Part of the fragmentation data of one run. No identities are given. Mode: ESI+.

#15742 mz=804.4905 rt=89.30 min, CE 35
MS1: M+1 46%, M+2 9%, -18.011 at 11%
strong (>30%): 787.4218
medium (5-30%): 373.1463 672.4310 683.4192 768.3913 786.4752
weak (<5%): 598.6710 623.2629 627.7062 639.3820 725.3994 743.3809

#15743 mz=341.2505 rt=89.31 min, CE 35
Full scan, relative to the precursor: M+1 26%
strong (>30%): 323.3408

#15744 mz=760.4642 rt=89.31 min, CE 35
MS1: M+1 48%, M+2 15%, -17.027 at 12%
strong (>30%): 743.2564
medium (5-30%): 416.9934 639.2665

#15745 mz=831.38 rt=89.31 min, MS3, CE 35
strong (>30%): 264.8786 355.4013 373.3628 700.1731 812.5338
medium (5-30%): 435.5926 724.9135 727.5319

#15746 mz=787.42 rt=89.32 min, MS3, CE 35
strong (>30%): 299.3647 315.1992 447.4179 463.0080 681.6225 743.1968
medium (5-30%): 237.3783 251.3237 373.1943 375.1642 445.2723 505.4208 531.4808 567.2327 570.5690 637.2874 683.5635

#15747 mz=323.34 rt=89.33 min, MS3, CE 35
strong (>30%): 169.0674 183.0352 197.1203 305.1710
medium (5-30%): 116.9837 121.1030 133.1041 135.1971 149.1466 151.0800 155.1808 157.1721 205.2229 245.4777 247.2252 255.4161 265.2967 279.1416 281.4231 287.2703 303.5954 307.5642

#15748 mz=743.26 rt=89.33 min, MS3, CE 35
strong (>30%): 373.2673 403.0872 699.4741 725.4102
medium (5-30%): 225.1707 295.2611 309.5749 595.2816 621.3914 724.7815

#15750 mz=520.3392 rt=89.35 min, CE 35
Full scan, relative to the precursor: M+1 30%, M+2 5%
strong (>30%): 502.4897
medium (5-30%): 184.1020

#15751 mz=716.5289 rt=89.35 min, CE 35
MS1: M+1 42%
strong (>30%): 699.3563
medium (5-30%): 595.1210 619.7534 698.1042

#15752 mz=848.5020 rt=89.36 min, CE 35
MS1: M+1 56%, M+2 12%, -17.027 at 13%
strong (>30%): 831.1932
medium (5-30%): 373.3106 689.2797 727.3813 730.5525 812.4802 829.5244
weak (<5%): 416.9030 592.9443

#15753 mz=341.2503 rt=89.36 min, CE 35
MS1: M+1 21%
strong (>30%): 323.2685

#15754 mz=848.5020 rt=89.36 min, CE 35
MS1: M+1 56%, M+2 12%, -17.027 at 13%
strong (>30%): 830.5900 831.4907 832.3886
medium (5-30%): 353.0550 373.1801 690.4671 727.2318 728.3736 730.5125 812.5486 813.4328

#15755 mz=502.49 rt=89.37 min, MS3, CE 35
strong (>30%): 443.3700

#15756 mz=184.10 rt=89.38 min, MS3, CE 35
strong (>30%): 85.9435 124.9624

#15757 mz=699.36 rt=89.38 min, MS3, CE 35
strong (>30%): 309.2265 313.1740 595.2848 671.3008 681.6725
medium (5-30%): 221.2792 237.3289 269.2872 359.1169 372.9971 375.2444 390.0887 448.0147 491.4243 505.2527 593.2025 594.2233 611.1645 655.6865 663.6143 680.9440 697.2090

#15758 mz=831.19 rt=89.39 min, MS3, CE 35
strong (>30%): 683.0441 740.6841 812.5674
medium (5-30%): 373.2833 434.1646 489.2790 810.2315

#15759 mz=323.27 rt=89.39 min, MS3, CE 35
strong (>30%): 183.0790 197.1524 305.3228
medium (5-30%): 94.9435 111.0457 130.9104 138.9522 165.0810 169.1769 171.0005 177.0313 181.0574 185.2392 189.2941 192.8509 205.4528 235.1289 245.3095 247.2025 281.4165 287.4037 295.3509

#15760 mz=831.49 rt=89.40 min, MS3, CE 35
strong (>30%): 373.4656 639.5852 780.9481 812.6386 813.4592
medium (5-30%): 401.0871 636.9028 683.2929 690.0163 727.2129

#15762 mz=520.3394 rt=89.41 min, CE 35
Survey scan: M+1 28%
strong (>30%): 502.4078
medium (5-30%): 184.0341

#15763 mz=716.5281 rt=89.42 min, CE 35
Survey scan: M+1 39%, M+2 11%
strong (>30%): 699.3194
medium (5-30%): 595.3277 611.2109
weak (<5%): 373.2923

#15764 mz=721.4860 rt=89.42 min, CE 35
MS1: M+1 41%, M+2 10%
strong (>30%): 409.3876 607.4927 621.4900
medium (5-30%): 335.2467 353.3311 391.3798 563.3381 608.3575 622.5709 637.5590 702.3625 703.7457
weak (<5%): 593.5253 596.5107 623.5607 638.6673 704.6783

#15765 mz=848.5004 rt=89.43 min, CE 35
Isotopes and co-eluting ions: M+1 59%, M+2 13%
strong (>30%): 830.7653 831.4069 832.3284
medium (5-30%): 373.3192 549.4146 690.3621 691.3488 727.2505 728.4052 730.5533 731.4903 794.5995 807.5620 812.5254 813.5241
weak (<5%): 401.1252 417.0059 787.3147

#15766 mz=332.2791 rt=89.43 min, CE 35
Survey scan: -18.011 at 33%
strong (>30%): 279.3047 315.1087
medium (5-30%): 99.0425 126.0183 128.8934 134.9463 160.9545 165.1130 167.8611 196.0364 220.9237 227.1570 235.0186 239.1016 261.1369 290.1081 296.2853 297.1782 300.9713
weak (<5%): 145.0421 181.1696

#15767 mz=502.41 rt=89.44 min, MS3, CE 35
strong (>30%): 443.3590
weak (<5%): 263.3519

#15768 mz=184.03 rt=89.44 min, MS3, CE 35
strong (>30%): 85.8963 124.8348

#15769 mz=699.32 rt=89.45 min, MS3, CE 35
strong (>30%): 373.2095 595.1578
medium (5-30%): 225.0127 249.1097 251.1199 271.1091 309.0527 313.4268 315.2678 337.0210 389.0817 390.3829 401.1746 419.4155 448.1050 491.2241 514.4156 549.1901 593.3008 626.9108 670.7933
weak (<5%): 463.2605

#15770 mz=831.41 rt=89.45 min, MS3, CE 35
strong (>30%): 337.5490 593.1614 727.3434 812.4911
medium (5-30%): 309.2575 373.1329 536.5835 690.5963 743.0124 787.2055 795.0084 795.6423 813.6058

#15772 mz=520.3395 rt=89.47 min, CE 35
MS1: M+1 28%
strong (>30%): 502.4266
medium (5-30%): 184.0084

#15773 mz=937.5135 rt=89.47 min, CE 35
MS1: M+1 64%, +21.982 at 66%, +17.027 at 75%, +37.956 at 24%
strong (>30%): 353.1696 800.5054 812.9880 863.0215 891.4345 899.4877 901.4402 919.3813 920.3173
medium (5-30%): 355.2986 397.0555 401.1741 417.3231 503.3251 611.3693 634.7314 725.3707 738.5232 807.9456 827.1890 829.3664 859.5802

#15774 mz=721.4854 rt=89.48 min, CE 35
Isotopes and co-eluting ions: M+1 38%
strong (>30%): 409.2955 607.5134 621.5193
medium (5-30%): 335.3000 353.3243 391.3548 563.5784 608.4464 622.4810 638.4517 703.1174
weak (<5%): 703.8555 704.7960

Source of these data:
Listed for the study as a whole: food metagenome, blank sample
Instrument: LTQ-FT (Thermo Fisher Scientific)
This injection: organism: food metagenome; food: Tofu
Data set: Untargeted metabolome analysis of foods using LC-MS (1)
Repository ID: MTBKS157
